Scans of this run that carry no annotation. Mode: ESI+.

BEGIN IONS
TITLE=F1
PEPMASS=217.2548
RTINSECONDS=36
95.0789 70
126.9751 45
140.9287 62
157.0773 58
174.9953 100
176.9351 82
177.9501 45
186.1123 92
215.1676 47
END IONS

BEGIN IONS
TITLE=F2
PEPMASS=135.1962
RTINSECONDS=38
106.0662 41
113.9314 54
115.9470 46
125.9817 49
133.0764 100
133.1507 51
END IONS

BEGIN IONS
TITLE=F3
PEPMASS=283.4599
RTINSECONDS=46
135.0190 22
184.9066 100
193.9919 59
209.1375 11
209.1893 65
211.2055 61
219.2050 61
221.0380 54
223.0867 74
244.9860 70
247.2578 78
265.2492 67
281.1304 69
END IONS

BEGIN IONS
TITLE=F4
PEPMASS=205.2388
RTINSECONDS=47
100.9357 20
114.0524 31
117.9327 20
118.0645 21
128.0445 23
130.0715 29
132.0808 24
133.0520 3
141.9533 23
145.0802 23
146.0694 30
161.1377 19
164.9482 12
186.9493 20
188.0748 100
189.0718 24
END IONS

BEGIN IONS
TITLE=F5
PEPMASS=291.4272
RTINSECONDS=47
115.8591 32
140.1080 40
140.8721 48
140.9736 32
142.1234 57
143.1243 25
146.1221 41
160.1352 100
161.1326 33
161.9063 38
179.0666 20
246.8919 28
253.1837 30
263.0440 34
264.8929 28
273.0039 36
273.2126 69
273.2439 9
274.2182 31
274.6961 10
289.0953 38
289.2078 37
END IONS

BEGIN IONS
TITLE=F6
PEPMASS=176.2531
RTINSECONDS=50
90.9803 74
114.9948 61
129.1091 22
130.1209 100
157.8060 89
158.0085 57
158.9646 63
159.9753 63
END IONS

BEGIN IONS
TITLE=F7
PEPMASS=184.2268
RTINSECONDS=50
76.9814 79
97.9687 43
125.0587 47
128.9509 47
130.9648 36
138.9328 11
141.9593 89
142.9598 75
143.9566 100
146.9889 31
149.0633 38
159.9728 33
163.9351 30
165.0910 99
END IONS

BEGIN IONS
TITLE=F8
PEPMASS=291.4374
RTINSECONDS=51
86.0432 19
102.0620 30
106.0210 34
135.0026 34
141.1033 21
143.1264 34
160.1324 100
177.0063 42
201.8421 15
204.1494 10
206.9762 31
228.9335 28
239.0920 37
271.0543 27
273.2131 22
276.1783 22
276.2444 24
289.0982 26
289.2133 28
END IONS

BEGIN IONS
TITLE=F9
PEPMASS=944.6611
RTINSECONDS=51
320.8929 29
349.7955 100
446.7483 60
523.4919 78
699.9742 51
729.7667 62
757.6917 52
770.4614 21
780.1058 24
786.9334 57
839.6474 49
888.9378 29
END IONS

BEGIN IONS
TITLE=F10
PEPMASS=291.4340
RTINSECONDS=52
101.0834 22
130.9966 16
142.1236 25
158.1184 21
160.1110 22
160.1329 100
161.1423 21
179.0741 7
228.9604 22
245.0379 19
247.0601 13
259.1534 6
261.0433 23
273.2125 44
273.2728 18
273.7663 23
289.2028 27
END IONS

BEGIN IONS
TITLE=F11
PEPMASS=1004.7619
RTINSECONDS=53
184.1010 11
218.0926 18
341.9742 11
486.9847 10
495.9957 27
577.2452 18
640.1718 14
674.5805 7
734.9631 11
739.3168 15
795.8444 22
828.7820 15
833.2556 22
840.6747 15
846.6442 14
903.7643 22
905.9607 13
909.8453 10
917.4767 11
929.4111 16
932.1425 13
943.4932 19
943.9889 100
944.9956 39
945.1561 21
946.0074 11
981.3387 31
1002.8388 14
END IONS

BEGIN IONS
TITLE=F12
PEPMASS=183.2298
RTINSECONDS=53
88.9328 29
97.9714 30
112.9606 38
116.0710 25
141.9587 100
143.9965 22
145.1183 26
159.9728 35
163.9402 24
165.0936 38
181.0846 28
END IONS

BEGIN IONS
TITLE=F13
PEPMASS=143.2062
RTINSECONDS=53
121.9633 46
125.1054 100
127.0803 63
127.1364 15
140.9521 44
141.1033 44
END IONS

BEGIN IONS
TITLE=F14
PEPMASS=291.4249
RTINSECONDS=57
129.8515 20
140.1077 16
141.0441 6
142.1141 14
143.1300 23
152.8494 18
160.1331 100
161.1342 22
191.9187 23
227.1966 23
228.9754 26
246.8537 19
268.9259 13
273.2167 18
274.2188 20
289.1182 10
289.1825 14
289.2095 19
END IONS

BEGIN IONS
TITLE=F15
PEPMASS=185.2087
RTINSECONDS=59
82.8694 24
97.9695 29
97.9853 28
101.9615 19
110.9755 35
126.9525 35
128.9498 29
141.9583 81
143.9583 33
144.0013 28
145.1040 28
160.9700 31
167.9717 41
170.0641 22
183.0967 100
END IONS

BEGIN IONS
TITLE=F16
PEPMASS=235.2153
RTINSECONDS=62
177.0013 98
181.1197 98
192.9347 85
192.9777 100
199.0987 67
215.0130 35
216.9749 98
END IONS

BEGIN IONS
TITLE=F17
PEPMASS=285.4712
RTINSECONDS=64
98.9545 98
128.9557 82
137.0798 100
137.0984 93
143.1006 79
156.0419 66
156.9404 54
167.1395 91
172.9854 66
185.9362 9
193.9965 70
194.0170 96
194.9909 61
206.9109 64
209.1865 36
212.0073 86
213.1821 64
219.0432 41
221.9413 52
223.0898 77
244.2421 82
247.1579 50
252.2894 36
260.9285 73
263.9840 64
265.2530 79
266.1445 77
267.1549 98
267.2817 70
283.1223 66
283.1458 36
283.1742 71
283.2295 73
END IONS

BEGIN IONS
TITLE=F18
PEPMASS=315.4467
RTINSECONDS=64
131.0016 88
150.0588 100
239.0710 63
299.2744 65
300.1113 92
300.1630 67
END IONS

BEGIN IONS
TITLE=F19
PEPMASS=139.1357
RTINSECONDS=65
98.9537 26
99.9608 45
111.0806 20
121.9674 100
END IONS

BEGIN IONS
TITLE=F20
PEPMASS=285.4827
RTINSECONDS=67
104.8545 77
109.1014 54
111.0803 73
121.1035 61
131.1106 98
139.1111 39
153.0612 59
153.1252 68
167.1784 16
169.0149 82
173.1498 75
179.1728 84
181.1649 84
182.1598 100
193.9888 25
197.0404 64
201.9947 23
202.1871 84
207.1737 66
220.1718 77
223.2051 61
235.9950 59
239.1473 70
242.0419 70
244.9415 71
247.2386 55
250.9874 68
257.8486 46
266.2769 79
269.1774 62
269.9221 88
271.1755 30
283.0145 70
283.2789 88
END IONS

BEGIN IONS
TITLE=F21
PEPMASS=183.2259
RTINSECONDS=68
80.0769 6
85.0897 7
97.9699 47
98.0954 9
106.9404 17
113.9649 11
116.9706 16
119.9632 15
126.9657 9
128.9641 13
129.0975 14
137.8442 19
139.9615 10
141.9591 100
142.0001 14
142.9589 10
143.9560 21
145.9340 17
149.1723 10
154.9595 12
155.0660 15
159.0302 15
159.9749 18
161.9640 10
163.9653 19
164.9473 21
167.9764 10
181.0828 10
END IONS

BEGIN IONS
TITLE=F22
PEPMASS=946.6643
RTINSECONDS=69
183.0924 10
513.4887 4
518.8495 21
589.7293 13
612.7493 15
675.3544 21
718.7043 13
793.7057 23
817.2510 6
828.3508 26
859.4202 19
860.2369 17
897.8151 20
926.9301 10
944.0017 100
944.9939 40
END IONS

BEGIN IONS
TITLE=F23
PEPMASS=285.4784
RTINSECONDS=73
95.0904 62
113.0621 49
119.8653 51
136.8908 49
138.9680 64
158.1185 62
167.1423 67
186.9354 43
193.9998 64
198.0415 51
201.1755 28
213.1786 70
213.8211 55
239.0058 38
239.1504 61
241.1544 13
243.0086 46
243.2289 39
248.2438 36
255.1307 53
265.2487 41
266.2542 100
283.1148 18
283.1483 34
283.2672 46
END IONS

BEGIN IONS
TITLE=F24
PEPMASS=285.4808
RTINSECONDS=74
117.0957 100
169.0020 56
195.1266 78
211.1993 69
223.0922 82
235.2407 93
243.0087 87
245.9546 82
247.2543 69
248.2376 72
254.7718 37
265.2488 76
267.0729 52
283.1484 69
END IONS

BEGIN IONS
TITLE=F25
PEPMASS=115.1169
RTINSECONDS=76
77.0547 82
104.9746 100
END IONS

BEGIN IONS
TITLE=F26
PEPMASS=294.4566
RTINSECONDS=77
140.0442 21
142.1215 37
154.9375 18
160.1347 100
161.1338 31
191.9904 32
205.0629 32
215.0184 35
233.1003 26
253.1009 32
257.2355 27
281.0498 21
292.2356 32
END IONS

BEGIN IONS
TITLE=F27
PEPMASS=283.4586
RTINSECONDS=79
97.0540 56
103.0755 65
111.1160 51
124.1637 59
132.0349 62
133.0885 71
139.1182 56
149.1362 63
153.1252 32
164.9837 70
169.0770 68
176.0944 70
177.1599 56
181.1543 62
195.1711 63
205.0915 56
221.0377 59
244.9665 65
244.9910 62
264.2291 60
265.2521 86
280.2101 40
281.2468 100
END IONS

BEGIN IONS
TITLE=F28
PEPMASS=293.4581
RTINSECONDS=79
123.0489 38
140.1078 32
147.0420 25
148.1272 23
160.1319 100
161.1289 31
161.1434 30
162.1366 33
169.0460 31
182.0739 23
199.1041 24
218.8867 29
233.1521 35
236.0195 14
236.1693 12
249.0407 30
273.2127 29
275.1939 20
275.2203 16
291.2163 26
END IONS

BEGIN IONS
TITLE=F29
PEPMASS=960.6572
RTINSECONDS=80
329.0563 46
351.9150 9
465.1344 30
501.1715 70
513.6254 100
515.8010 61
572.7516 32
665.7480 51
677.7834 81
708.3751 12
709.8055 74
729.6659 58
740.6813 75
740.9141 58
761.1526 42
762.4761 70
766.9710 54
771.8384 53
782.3865 72
792.6882 61
836.9243 60
867.2501 35
870.5167 49
896.9296 11
897.5553 18
945.6218 53
958.9691 42
END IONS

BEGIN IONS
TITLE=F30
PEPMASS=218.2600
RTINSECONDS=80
117.0721 49
128.9871 96
131.0014 88
140.9121 76
144.9866 51
199.9501 100
199.9782 78
201.0065 65
END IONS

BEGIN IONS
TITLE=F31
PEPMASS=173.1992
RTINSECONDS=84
100.9919 76
128.9830 71
131.9324 100
137.0916 84
155.1066 93
156.1017 80
171.0650 67
END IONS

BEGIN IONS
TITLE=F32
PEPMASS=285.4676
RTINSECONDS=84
101.9418 58
150.1390 73
173.1583 82
181.1603 100
227.1977 24
247.2395 40
265.2534 91
269.9002 65
283.2622 60
END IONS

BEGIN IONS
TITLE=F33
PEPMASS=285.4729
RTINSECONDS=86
132.0149 98
146.9824 28
159.1342 80
169.2204 100
193.9953 59
195.0053 70
203.8578 31
215.0342 78
215.2355 70
225.1097 57
229.2267 78
242.9572 37
260.9806 65
269.0254 20
END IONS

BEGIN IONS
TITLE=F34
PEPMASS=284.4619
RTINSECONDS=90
115.0750 98
125.0950 69
130.9610 100
139.1072 91
151.0088 95
164.9846 75
193.7987 91
195.0665 64
223.0905 60
265.2535 80
END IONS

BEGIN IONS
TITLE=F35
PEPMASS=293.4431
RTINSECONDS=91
101.8615 28
106.9699 8
107.0481 27
116.1016 21
139.0366 22
141.1055 28
147.0450 21
160.1334 100
165.0508 21
177.0045 24
217.0020 21
222.0010 20
223.1348 30
231.0435 25
247.0302 6
273.2315 26
273.2776 34
273.3039 8
274.2157 23
274.2684 30
291.1361 7
END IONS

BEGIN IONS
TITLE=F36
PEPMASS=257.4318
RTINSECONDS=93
121.0997 88
123.1333 44
130.9995 84
164.1344 12
194.1253 88
215.2002 68
220.0989 68
226.9429 62
236.9382 92
239.1421 84
241.0195 74
241.1492 80
241.9594 100
254.9506 60
255.2747 60
END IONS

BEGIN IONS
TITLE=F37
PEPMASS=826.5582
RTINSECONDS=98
311.3135 83
391.8244 69
407.8279 76
485.9430 95
486.8425 98
511.0158 14
527.8376 71
531.4548 88
556.0084 60
588.9556 93
634.7394 76
654.7540 100
663.2424 76
665.8118 90
677.3350 12
684.3796 93
716.9229 40
720.3682 45
721.9657 21
729.6949 81
END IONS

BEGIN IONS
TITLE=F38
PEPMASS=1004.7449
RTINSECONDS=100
504.5266 52
596.7912 58
718.3643 44
764.8887 38
788.4468 49
817.6274 32
820.8676 58
827.8079 33
831.6647 31
852.9186 12
943.9897 100
944.9564 35
944.9733 19
945.0692 22
945.3323 23
1001.3195 5
END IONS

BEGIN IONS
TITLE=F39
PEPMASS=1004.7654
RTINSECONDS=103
104.0707 38
246.1959 10
471.4416 13
480.9494 32
526.6975 36
544.9709 28
674.8124 40
745.0993 27
759.6424 21
793.7960 35
816.8192 47
849.6964 13
874.8167 29
882.8438 10
889.7321 30
910.7620 33
930.6470 25
943.9888 100
944.0622 29
944.1697 39
944.2431 17
944.3165 30
944.8912 17
944.9872 33
945.0066 36
945.2460 21
945.6375 16
945.9802 30
946.0291 21
948.1475 20
END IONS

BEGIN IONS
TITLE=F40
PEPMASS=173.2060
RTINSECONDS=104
100.9247 62
107.1002 100
130.1226 59
130.9751 24
131.0138 76
138.1261 100
157.9996 46
171.1332 57
END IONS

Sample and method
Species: Homo sapiens
Acquired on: maXis
Preparation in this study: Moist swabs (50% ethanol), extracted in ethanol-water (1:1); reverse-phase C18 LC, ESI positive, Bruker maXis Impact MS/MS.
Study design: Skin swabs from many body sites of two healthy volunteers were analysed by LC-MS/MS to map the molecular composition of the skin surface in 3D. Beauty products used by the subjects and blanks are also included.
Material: skin swab
Clinical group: healthy
Extract: ethanol-water (1:1)
Method: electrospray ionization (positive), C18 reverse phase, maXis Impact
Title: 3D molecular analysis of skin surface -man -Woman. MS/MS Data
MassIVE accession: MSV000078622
